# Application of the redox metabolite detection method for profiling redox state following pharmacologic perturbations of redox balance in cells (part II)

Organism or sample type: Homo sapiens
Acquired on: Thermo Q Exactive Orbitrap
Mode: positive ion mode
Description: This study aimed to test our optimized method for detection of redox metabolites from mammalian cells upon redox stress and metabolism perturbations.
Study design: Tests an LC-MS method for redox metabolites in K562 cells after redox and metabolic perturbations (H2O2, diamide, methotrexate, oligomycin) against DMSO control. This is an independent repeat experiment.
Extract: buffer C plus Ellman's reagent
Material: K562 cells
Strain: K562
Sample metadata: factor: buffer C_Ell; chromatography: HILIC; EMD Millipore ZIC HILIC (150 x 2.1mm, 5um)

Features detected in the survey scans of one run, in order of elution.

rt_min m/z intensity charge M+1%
8.26 666.131 1.3e5 - -
8.26 365.050 1.2e5 - -
8.26 319.154 1.2e5 - -
8.26 531.051 1.1e5 - -
8.26 184.181 8.7e4 - -
8.26 116.107 8.4e4 - -
8.26 438.378 6.3e4 - -
8.29 272.999 8.7e5 - -
8.29 229.957 7.4e5 - -
8.29 90.055 5.0e5 - -
8.29 262.128 4.0e5 - -
8.29 70.777 3.9e5 - -
8.29 120.011 3.8e5 - -
8.29 279.101 2.4e5 - -
8.29 70.776 2.1e5 - -
8.29 131.162 2.0e5 - -
8.29 344.993 2.0e5 - -
8.29 260.160 1.8e5 - -
8.29 165.995 1.6e5 - -
8.29 301.978 1.4e5 - -
8.29 330.128 1.2e5 - -
8.29 79.750 1.2e5 - -
8.29 328.010 1.2e5 - -
8.29 183.964 1.1e5 - -
8.29 285.199 8.7e4 - -
8.29 166.107 8.6e4 - -
8.29 532.438 7.0e4 - -
8.29 168.965 6.9e4 - -
8.29 396.982 6.1e4 - -
8.33 106.086 3.2e5 - -
8.33 552.075 2.8e5 - -
8.33 235.092 2.2e5 - -
8.33 290.123 1.7e5 - -
8.33 294.054 1.4e5 - -
8.33 391.217 1.2e5 - -
8.33 150.112 9.1e4 - -
8.33 139.975 8.6e4 - -
8.33 181.990 7.9e4 - -
8.36 680.965 1.1e6 1 26
8.36 282.117 8.8e5 1 16
8.36 474.255 2.5e5 - -
8.36 391.127 1.6e5 - -
8.36 248.136 1.4e5 - -
8.36 185.967 1.4e5 - -
8.36 428.122 1.1e5 - -
8.36 526.042 1.1e5 - -
8.36 189.087 1.1e5 - -
8.36 158.096 6.6e4 - -
8.40 284.196 6.8e5 - -
8.40 241.129 5.5e5 - -
8.40 192.086 4.4e5 - -
8.40 264.107 3.7e5 - -
8.40 227.102 3.3e5 - -
8.40 252.143 2.3e5 - -
8.40 147.076 2.0e5 - -
8.40 161.096 1.8e5 - -
8.40 210.089 1.8e5 - -
8.40 129.066 1.8e5 - -
8.40 340.267 1.6e5 - -
8.40 70.065 1.4e5 - -
8.40 510.047 1.3e5 - -
8.40 190.071 1.1e5 - -
8.40 308.121 9.8e4 - -
8.40 234.108 8.1e4 - -
8.43 187.107 1.1e6 - -
8.43 253.102 1.1e6 - -
8.43 228.144 1.0e6 - -
8.43 129.054 9.8e5 - -
8.43 219.097 7.9e5 - -
8.43 286.139 7.8e5 - -
8.43 147.065 7.0e5 - -
8.43 194.084 6.8e5 - -
8.43 255.118 6.6e5 - -
8.43 383.399 3.5e5 - -
8.43 702.947 3.5e5 - -
8.43 164.091 2.8e5 - -
8.43 294.117 2.6e5 - -
8.43 256.138 2.6e5 - -
8.43 228.107 2.6e5 - -
8.43 298.096 2.4e5 - -
8.43 236.112 2.1e5 - -
8.43 221.042 1.9e5 - -
8.43 260.171 1.9e5 - -
8.43 349.099 1.7e5 - -
8.43 521.012 1.7e5 - -
8.43 244.190 1.6e5 - -
8.43 234.185 1.5e5 - -
8.43 207.097 1.4e5 - -
8.43 220.133 1.4e5 - -
8.43 310.310 1.2e5 - -
8.43 216.086 1.2e5 - -
8.43 160.060 1.1e5 - -
8.43 222.097 7.9e4 - -
8.43 90.091 7.6e4 - -
8.47 204.043 1.1e6 - -
8.47 127.039 1.1e6 - -
8.47 362.968 9.7e5 1 10
8.47 146.081 8.5e5 - -
8.47 191.102 8.1e5 - -
8.47 233.063 7.2e5 - -
